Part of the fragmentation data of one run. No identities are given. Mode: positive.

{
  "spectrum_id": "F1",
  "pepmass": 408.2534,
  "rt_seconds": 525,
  "mz": [105.033, 121.029, 121.069, 146.058, 147.066, 152.071, 180.069, 187.075, 230.108, 246.113, 247.116, 337.197, 387.104, 408.252],
  "y": [4, 4, 4, 4, 5, 12, 5, 13, 6, 68, 16, 5, 4, 100]
}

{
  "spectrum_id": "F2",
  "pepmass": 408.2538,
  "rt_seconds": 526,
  "mz": [109.100, 121.029, 147.067, 152.070, 161.127, 180.067, 187.075, 230.114, 246.112, 247.115, 284.957, 355.150, 361.297, 408.251],
  "y": [4, 21, 12, 7, 6, 15, 15, 4, 44, 13, 5, 5, 5, 100]
}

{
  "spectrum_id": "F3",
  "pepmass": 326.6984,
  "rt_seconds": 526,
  "mz": [133.102, 147.114, 159.034, 177.043, 195.056, 239.070, 259.086, 271.099, 279.160, 306.184, 307.197, 315.191, 315.692, 317.696],
  "y": [16, 23, 23, 35, 32, 18, 16, 33, 35, 100, 15, 42, 19, 18]
}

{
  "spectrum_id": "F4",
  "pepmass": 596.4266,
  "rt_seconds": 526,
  "mz": [196.111, 215.144, 227.176, 236.109, 266.152, 281.200, 307.207, 319.240, 363.269, 417.318, 493.328, 537.396, 538.398, 596.430],
  "y": [5, 4, 3, 4, 3, 4, 4, 5, 3, 6, 13, 12, 9, 100]
}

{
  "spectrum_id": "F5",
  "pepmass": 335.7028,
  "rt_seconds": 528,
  "mz": [147.119, 161.061, 171.117, 177.128, 199.060, 257.096, 278.147, 279.155, 282.134, 313.030, 314.687, 316.666, 317.188, 327.207],
  "y": [69, 56, 65, 75, 71, 54, 58, 69, 73, 52, 65, 52, 100, 87]
}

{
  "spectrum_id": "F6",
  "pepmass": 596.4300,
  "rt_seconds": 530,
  "mz": [83.048, 145.104, 171.120, 281.192, 319.247, 337.254, 418.318, 493.327, 537.140, 537.397, 538.396, 573.314, 593.357, 596.428],
  "y": [10, 7, 6, 6, 7, 7, 7, 8, 6, 32, 10, 6, 6, 100]
}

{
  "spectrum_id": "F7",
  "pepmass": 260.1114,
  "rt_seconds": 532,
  "mz": [128.059, 189.056, 201.055, 205.050, 215.076, 217.049, 219.084, 225.052, 227.068, 228.090, 230.057, 237.094, 249.106, 258.100],
  "y": [20, 61, 25, 72, 18, 100, 29, 22, 44, 62, 24, 53, 17, 18]
}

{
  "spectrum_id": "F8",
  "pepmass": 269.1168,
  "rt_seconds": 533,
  "mz": [130.081, 166.054, 199.073, 200.054, 204.070, 207.068, 210.077, 219.085, 228.091, 237.097, 246.099, 249.102, 260.111, 269.116],
  "y": [7, 12, 7, 8, 7, 7, 14, 13, 77, 100, 15, 18, 15, 9]
}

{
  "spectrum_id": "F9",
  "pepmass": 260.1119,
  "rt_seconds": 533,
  "mz": [153.065, 195.062, 205.048, 205.090, 213.051, 217.045, 227.070, 228.086, 229.047, 229.098, 237.094, 244.073, 249.107, 258.110],
  "y": [38, 33, 70, 41, 47, 86, 64, 45, 100, 44, 76, 92, 76, 84]
}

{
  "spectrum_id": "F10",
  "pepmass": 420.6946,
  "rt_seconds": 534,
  "mz": [161.132, 177.039, 327.172, 400.180, 400.672, 409.185, 409.690, 410.183, 410.690, 411.185, 418.190, 418.696, 419.172, 420.689],
  "y": [8, 5, 5, 7, 5, 100, 59, 17, 5, 5, 20, 15, 11, 7]
}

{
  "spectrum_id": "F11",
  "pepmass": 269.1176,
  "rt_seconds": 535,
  "mz": [179.071, 199.046, 200.058, 205.095, 207.060, 209.066, 212.145, 216.059, 228.093, 231.058, 237.093, 248.833, 249.106, 260.110],
  "y": [16, 17, 20, 21, 17, 21, 32, 20, 94, 18, 100, 21, 21, 27]
}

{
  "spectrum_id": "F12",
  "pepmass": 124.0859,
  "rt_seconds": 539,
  "mz": [84.959, 124.087],
  "y": [18, 100]
}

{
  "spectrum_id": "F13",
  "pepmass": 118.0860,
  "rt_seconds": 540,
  "mz": [94.941, 118.084],
  "y": [7, 100]
}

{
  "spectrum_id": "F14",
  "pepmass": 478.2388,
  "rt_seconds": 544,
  "mz": [205.085, 213.055, 220.112, 221.118, 234.131, 235.132, 239.065, 250.158, 251.068, 251.160, 316.202, 339.288, 406.146, 478.234],
  "y": [8, 17, 10, 7, 30, 24, 8, 99, 12, 9, 7, 8, 13, 100]
}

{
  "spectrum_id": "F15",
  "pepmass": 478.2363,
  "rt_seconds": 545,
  "mz": [169.120, 175.039, 185.061, 194.098, 213.057, 220.109, 234.125, 235.140, 250.128, 250.159, 251.163, 316.207, 406.135, 478.237],
  "y": [8, 7, 7, 7, 15, 17, 19, 17, 8, 100, 16, 9, 9, 86]
}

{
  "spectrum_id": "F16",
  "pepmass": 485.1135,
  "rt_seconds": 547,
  "mz": [221.187, 229.083, 243.103, 245.118, 283.143, 319.177, 324.813, 398.299, 421.838, 427.097, 431.149, 432.255, 457.825, 485.112],
  "y": [2, 4, 4, 4, 3, 2, 2, 2, 2, 3, 5, 2, 3, 100]
}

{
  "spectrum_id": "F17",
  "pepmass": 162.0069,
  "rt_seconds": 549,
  "mz": [95.083, 105.042, 105.067, 107.086, 121.087, 128.048, 139.082, 143.085, 157.061],
  "y": [78, 100, 29, 35, 69, 53, 36, 33, 35]
}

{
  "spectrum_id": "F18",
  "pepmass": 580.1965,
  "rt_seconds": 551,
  "mz": [83.048, 229.086, 244.063, 280.058, 285.063, 310.102, 323.208, 324.085, 337.111, 338.060, 338.101, 339.106, 340.968, 580.198],
  "y": [7, 6, 6, 9, 6, 9, 10, 14, 6, 7, 10, 9, 7, 100]
}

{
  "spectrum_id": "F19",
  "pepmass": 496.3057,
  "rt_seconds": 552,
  "mz": [85.064, 121.026, 161.136, 163.146, 166.050, 169.120, 170.125, 183.101, 232.095, 250.158, 252.173, 259.094, 334.166, 496.307],
  "y": [12, 7, 8, 6, 11, 48, 9, 6, 9, 11, 24, 7, 9, 100]
}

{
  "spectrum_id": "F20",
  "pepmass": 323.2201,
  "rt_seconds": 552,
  "mz": [81.072, 117.074, 150.043, 161.132, 181.039, 201.164, 241.048, 247.047, 259.020, 270.925, 272.904, 280.129, 321.221, 323.217],
  "y": [16, 12, 12, 16, 14, 9, 12, 9, 12, 11, 11, 9, 15, 100]
}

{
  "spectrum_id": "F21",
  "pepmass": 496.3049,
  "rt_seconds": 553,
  "mz": [85.063, 107.087, 121.028, 166.056, 169.122, 196.114, 205.162, 212.083, 252.178, 258.127, 267.102, 290.154, 458.116, 496.306],
  "y": [11, 4, 4, 7, 59, 11, 4, 5, 11, 5, 5, 4, 4, 100]
}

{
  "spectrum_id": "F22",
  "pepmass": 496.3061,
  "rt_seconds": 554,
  "mz": [85.066, 86.070, 107.086, 121.026, 161.134, 169.121, 175.033, 181.091, 252.175, 253.176, 330.386, 334.161, 413.497, 496.308],
  "y": [20, 5, 4, 9, 5, 30, 4, 7, 19, 12, 4, 8, 5, 100]
}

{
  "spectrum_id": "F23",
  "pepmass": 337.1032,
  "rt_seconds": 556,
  "mz": [131.041, 163.152, 166.892, 167.129, 213.077, 293.180, 296.206, 310.904, 311.185, 312.194, 329.200, 330.386, 330.845, 337.103],
  "y": [8, 9, 8, 7, 7, 11, 8, 10, 19, 18, 34, 16, 9, 100]
}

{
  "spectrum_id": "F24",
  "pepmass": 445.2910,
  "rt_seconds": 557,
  "mz": [161.129, 241.221, 245.150, 306.901, 334.118, 335.123, 336.120, 343.225, 344.221, 379.232, 388.347, 403.189, 404.190, 445.290],
  "y": [21, 18, 10, 14, 23, 30, 11, 28, 14, 11, 11, 63, 26, 100]
}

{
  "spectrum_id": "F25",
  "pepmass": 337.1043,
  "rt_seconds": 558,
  "mz": [153.021, 210.126, 237.928, 238.226, 254.080, 263.157, 290.896, 308.671, 308.906, 310.074, 311.208, 313.213, 330.205, 337.103],
  "y": [9, 20, 9, 8, 7, 7, 9, 9, 13, 11, 7, 7, 13, 100]
}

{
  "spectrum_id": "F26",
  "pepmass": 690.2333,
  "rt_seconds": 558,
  "mz": [217.045, 233.080, 242.046, 284.054, 298.074, 299.070, 310.076, 310.107, 322.104, 324.090, 338.101, 339.105, 340.110, 690.235],
  "y": [2, 3, 3, 8, 5, 2, 3, 8, 3, 6, 17, 13, 6, 100]
}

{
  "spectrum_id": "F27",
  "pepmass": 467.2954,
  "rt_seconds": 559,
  "mz": [177.992, 183.040, 201.095, 227.089, 241.219, 243.100, 339.291, 343.971, 362.368, 404.123, 415.108, 416.083, 419.443, 467.297],
  "y": [4, 4, 3, 13, 15, 6, 5, 3, 3, 4, 5, 3, 3, 100]
}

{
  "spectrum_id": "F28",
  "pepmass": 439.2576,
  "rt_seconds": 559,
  "mz": [313.104, 313.146, 332.113, 333.127, 335.126, 341.121, 342.123, 344.108, 350.130, 366.142, 366.662, 375.150, 384.165, 388.116],
  "y": [16, 29, 27, 15, 19, 100, 19, 15, 100, 24, 25, 16, 16, 17]
}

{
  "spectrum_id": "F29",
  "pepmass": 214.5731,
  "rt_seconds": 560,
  "mz": [142.027, 159.085, 165.062, 169.974, 173.037, 182.044, 182.073, 203.068, 203.213, 205.064, 212.068, 212.200, 212.796, 213.058],
  "y": [20, 16, 18, 15, 20, 18, 34, 100, 17, 18, 71, 15, 16, 41]
}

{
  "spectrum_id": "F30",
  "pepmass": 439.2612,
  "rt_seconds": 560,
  "mz": [313.145, 332.122, 335.132, 341.123, 341.325, 342.127, 350.127, 351.128, 353.131, 366.152, 375.154, 387.115, 403.184, 405.126],
  "y": [8, 20, 4, 100, 5, 10, 38, 6, 7, 4, 8, 6, 3, 8]
}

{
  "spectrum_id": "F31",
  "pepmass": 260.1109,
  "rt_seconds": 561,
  "mz": [189.056, 202.025, 202.046, 203.031, 203.067, 205.048, 212.063, 213.053, 215.070, 217.048, 217.086, 227.069, 229.048, 244.069],
  "y": [26, 24, 19, 21, 23, 40, 24, 25, 27, 30, 27, 24, 100, 21]
}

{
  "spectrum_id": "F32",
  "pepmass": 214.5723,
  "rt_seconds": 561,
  "mz": [141.069, 157.018, 176.040, 179.045, 185.060, 190.076, 193.060, 197.051, 198.049, 203.065, 205.787, 205.855, 212.071, 213.071],
  "y": [25, 20, 17, 18, 37, 23, 36, 26, 43, 100, 17, 20, 86, 25]
}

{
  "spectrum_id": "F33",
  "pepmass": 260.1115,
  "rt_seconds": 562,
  "mz": [189.053, 203.066, 205.050, 213.057, 215.072, 217.048, 217.084, 224.081, 227.068, 228.782, 229.046, 241.043, 257.078, 258.279],
  "y": [55, 94, 100, 29, 24, 41, 36, 45, 35, 22, 42, 22, 21, 23]
}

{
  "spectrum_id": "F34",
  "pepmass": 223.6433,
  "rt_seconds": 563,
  "mz": [149.009, 159.030, 165.165, 167.018, 179.130, 188.134, 190.141, 203.124, 204.076, 206.141, 212.133, 214.912, 220.937, 221.154],
  "y": [97, 52, 72, 59, 49, 44, 100, 69, 46, 46, 87, 56, 79, 46]
}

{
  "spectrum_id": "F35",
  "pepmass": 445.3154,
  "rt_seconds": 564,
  "mz": [85.101, 129.055, 153.076, 183.173, 241.216, 242.223, 245.138, 303.204, 334.117, 335.122, 403.185, 404.189, 427.299, 428.315],
  "y": [3, 4, 4, 3, 100, 8, 11, 3, 5, 7, 8, 6, 15, 3]
}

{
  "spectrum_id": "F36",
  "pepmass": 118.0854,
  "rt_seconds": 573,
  "mz": [76.932, 118.086],
  "y": [6, 100]
}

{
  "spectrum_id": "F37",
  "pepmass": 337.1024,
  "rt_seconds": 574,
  "mz": [82.944, 136.986, 148.968, 179.044, 235.008, 250.949, 284.131, 284.883, 293.867, 296.126, 297.898, 306.101, 306.182, 337.104],
  "y": [11, 11, 10, 12, 12, 16, 11, 12, 16, 14, 12, 10, 14, 100]
}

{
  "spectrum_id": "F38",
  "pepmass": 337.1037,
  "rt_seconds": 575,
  "mz": [97.101, 154.996, 185.017, 225.053, 241.060, 250.867, 274.283, 275.161, 291.875, 310.171, 314.024, 315.104, 319.196, 337.104],
  "y": [13, 16, 13, 10, 11, 11, 11, 12, 16, 13, 15, 24, 15, 100]
}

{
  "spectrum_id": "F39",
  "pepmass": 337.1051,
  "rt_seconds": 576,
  "mz": [157.013, 165.021, 169.021, 174.991, 187.010, 189.005, 191.058, 290.889, 315.108, 316.112, 317.067, 321.261, 333.070, 337.104],
  "y": [12, 12, 19, 18, 11, 18, 13, 12, 27, 13, 20, 12, 11, 100]
}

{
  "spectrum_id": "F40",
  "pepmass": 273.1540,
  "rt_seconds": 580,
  "mz": [83.083, 95.085, 107.089, 121.029, 121.100, 134.060, 135.063, 151.061, 152.073, 163.144, 166.049, 192.083, 218.115, 273.152],
  "y": [8, 7, 9, 12, 9, 100, 13, 10, 13, 14, 8, 36, 18, 11]
}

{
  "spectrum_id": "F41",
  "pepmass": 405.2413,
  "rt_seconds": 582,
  "mz": [107.090, 163.150, 189.054, 203.187, 243.100, 255.101, 257.115, 269.115, 281.120, 300.079, 337.205, 346.821, 361.953, 405.243],
  "y": [16, 48, 67, 26, 60, 64, 27, 28, 35, 20, 19, 17, 19, 100]
}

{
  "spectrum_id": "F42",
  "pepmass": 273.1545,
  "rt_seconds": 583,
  "mz": [81.071, 107.081, 116.047, 121.028, 122.110, 134.060, 148.041, 151.063, 152.074, 170.069, 192.084, 218.118, 238.929, 249.905],
  "y": [25, 15, 17, 20, 11, 100, 9, 23, 12, 15, 32, 15, 11, 9]
}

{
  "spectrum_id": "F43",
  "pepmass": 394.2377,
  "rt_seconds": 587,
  "mz": [105.067, 121.026, 122.031, 163.040, 169.015, 187.020, 271.929, 276.949, 319.129, 321.161, 326.181, 376.138, 388.822, 394.238],
  "y": [3, 100, 11, 3, 3, 3, 3, 4, 3, 3, 8, 3, 3, 11]
}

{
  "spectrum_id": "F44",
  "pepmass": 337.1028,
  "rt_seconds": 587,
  "mz": [96.090, 179.094, 228.129, 269.879, 297.897, 308.904, 308.986, 311.074, 314.371, 315.907, 319.169, 325.056, 326.922, 337.106],
  "y": [11, 12, 11, 11, 10, 11, 10, 10, 11, 15, 11, 13, 10, 100]
}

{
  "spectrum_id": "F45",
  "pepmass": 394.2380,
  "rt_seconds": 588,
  "mz": [121.027, 122.031, 161.108, 166.027, 177.176, 189.086, 203.837, 276.319, 326.169, 345.140, 353.288, 363.220, 371.050, 388.293],
  "y": [100, 17, 9, 10, 14, 10, 9, 16, 19, 10, 20, 11, 12, 11]
}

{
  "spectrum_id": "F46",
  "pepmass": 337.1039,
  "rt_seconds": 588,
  "mz": [109.092, 141.022, 159.005, 195.116, 221.153, 235.162, 249.063, 263.240, 276.149, 281.895, 291.159, 335.174, 335.253, 337.103],
  "y": [9, 8, 12, 10, 8, 11, 8, 9, 8, 9, 9, 8, 12, 100]
}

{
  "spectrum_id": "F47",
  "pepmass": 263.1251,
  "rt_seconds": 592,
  "mz": [159.041, 168.046, 177.051, 187.052, 189.056, 198.066, 222.097, 230.094, 231.104, 240.109, 241.111, 249.115, 252.120, 258.120],
  "y": [8, 21, 19, 9, 7, 16, 9, 11, 28, 100, 8, 91, 18, 18]
}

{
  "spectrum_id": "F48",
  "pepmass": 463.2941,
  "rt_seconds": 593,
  "mz": [161.134, 198.063, 256.111, 375.157, 380.195, 405.247, 424.219, 424.713, 427.238, 433.219, 433.723, 434.232, 442.223, 442.719],
  "y": [14, 17, 14, 16, 14, 29, 100, 27, 17, 14, 43, 13, 18, 21]
}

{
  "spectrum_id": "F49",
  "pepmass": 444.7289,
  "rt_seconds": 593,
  "mz": [249.109, 281.090, 396.250, 403.182, 424.215, 424.718, 425.223, 433.217, 433.725, 434.223, 442.233, 442.725, 443.226, 444.729],
  "y": [8, 8, 10, 33, 100, 63, 21, 53, 21, 11, 8, 10, 8, 17]
}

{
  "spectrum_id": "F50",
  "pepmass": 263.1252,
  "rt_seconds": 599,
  "mz": [159.038, 168.043, 169.052, 177.050, 178.049, 186.055, 210.066, 222.100, 231.105, 240.111, 249.115, 252.120, 261.121, 263.124],
  "y": [34, 65, 6, 100, 16, 50, 17, 16, 59, 67, 40, 24, 31, 10]
}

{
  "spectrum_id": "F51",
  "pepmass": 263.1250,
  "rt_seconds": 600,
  "mz": [150.034, 159.038, 168.044, 177.050, 178.045, 182.073, 186.054, 189.056, 222.099, 231.105, 240.107, 249.114, 252.121, 261.122],
  "y": [5, 36, 75, 100, 6, 5, 38, 7, 23, 49, 62, 27, 18, 14]
}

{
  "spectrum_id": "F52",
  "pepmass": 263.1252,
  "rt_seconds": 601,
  "mz": [159.042, 168.044, 171.043, 177.049, 186.054, 222.096, 231.106, 240.108, 241.092, 249.114, 250.116, 252.118, 261.123, 263.128],
  "y": [26, 92, 9, 100, 39, 18, 71, 83, 9, 35, 10, 44, 21, 13]
}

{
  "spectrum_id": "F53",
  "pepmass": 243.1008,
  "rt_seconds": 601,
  "mz": [84.081, 114.083, 131.047, 159.050, 177.051, 184.885, 186.058, 189.050, 192.997, 196.028, 201.051, 214.052, 226.178, 243.103],
  "y": [16, 10, 10, 18, 23, 10, 11, 26, 9, 10, 13, 11, 9, 100]
}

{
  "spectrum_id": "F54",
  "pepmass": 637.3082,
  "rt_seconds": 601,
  "mz": [105.035, 147.115, 166.052, 227.046, 337.021, 338.034, 393.084, 396.251, 525.184, 526.181, 581.242, 582.247, 583.240, 637.304],
  "y": [4, 7, 4, 5, 17, 4, 15, 5, 7, 6, 53, 16, 4, 100]
}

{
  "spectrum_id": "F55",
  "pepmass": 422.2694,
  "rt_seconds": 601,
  "mz": [147.116, 163.145, 189.055, 190.059, 213.056, 243.101, 255.102, 269.114, 295.135, 367.651, 376.659, 377.164, 385.669, 405.239],
  "y": [17, 39, 100, 22, 29, 21, 46, 55, 19, 22, 89, 33, 18, 35]
}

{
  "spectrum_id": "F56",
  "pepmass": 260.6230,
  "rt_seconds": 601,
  "mz": [161.131, 177.049, 188.048, 189.053, 205.050, 217.047, 222.094, 227.072, 229.047, 230.056, 231.102, 240.109, 244.072, 259.095],
  "y": [5, 26, 8, 16, 11, 13, 6, 7, 6, 11, 7, 11, 5, 100]
}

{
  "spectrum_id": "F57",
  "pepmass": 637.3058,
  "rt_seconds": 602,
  "mz": [121.031, 147.118, 163.012, 166.050, 203.070, 328.196, 337.018, 379.251, 393.091, 396.249, 525.178, 581.240, 582.248, 637.306],
  "y": [9, 7, 10, 11, 17, 9, 25, 6, 12, 21, 11, 27, 12, 100]
}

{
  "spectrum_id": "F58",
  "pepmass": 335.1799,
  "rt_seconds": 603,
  "mz": [114.921, 138.992, 203.023, 238.101, 241.219, 242.223, 261.065, 283.864, 290.896, 292.892, 306.160, 321.171, 331.214, 335.181],
  "y": [10, 12, 15, 15, 17, 10, 26, 11, 10, 10, 13, 12, 13, 100]
}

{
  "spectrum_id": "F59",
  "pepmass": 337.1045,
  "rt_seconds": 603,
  "mz": [117.996, 161.049, 174.962, 185.015, 188.104, 203.047, 241.218, 242.216, 261.063, 279.070, 319.176, 335.178, 335.225, 337.106],
  "y": [10, 12, 12, 20, 12, 13, 21, 23, 31, 12, 11, 98, 15, 100]
}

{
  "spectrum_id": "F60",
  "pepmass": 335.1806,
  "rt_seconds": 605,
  "mz": [99.079, 123.119, 159.033, 164.040, 202.085, 215.076, 221.034, 241.214, 261.065, 262.061, 264.802, 314.198, 331.207, 335.184],
  "y": [10, 14, 10, 10, 12, 25, 17, 18, 15, 11, 12, 16, 18, 100]
}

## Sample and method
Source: Citrus sinensis
Mass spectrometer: maXis 4G
Preparation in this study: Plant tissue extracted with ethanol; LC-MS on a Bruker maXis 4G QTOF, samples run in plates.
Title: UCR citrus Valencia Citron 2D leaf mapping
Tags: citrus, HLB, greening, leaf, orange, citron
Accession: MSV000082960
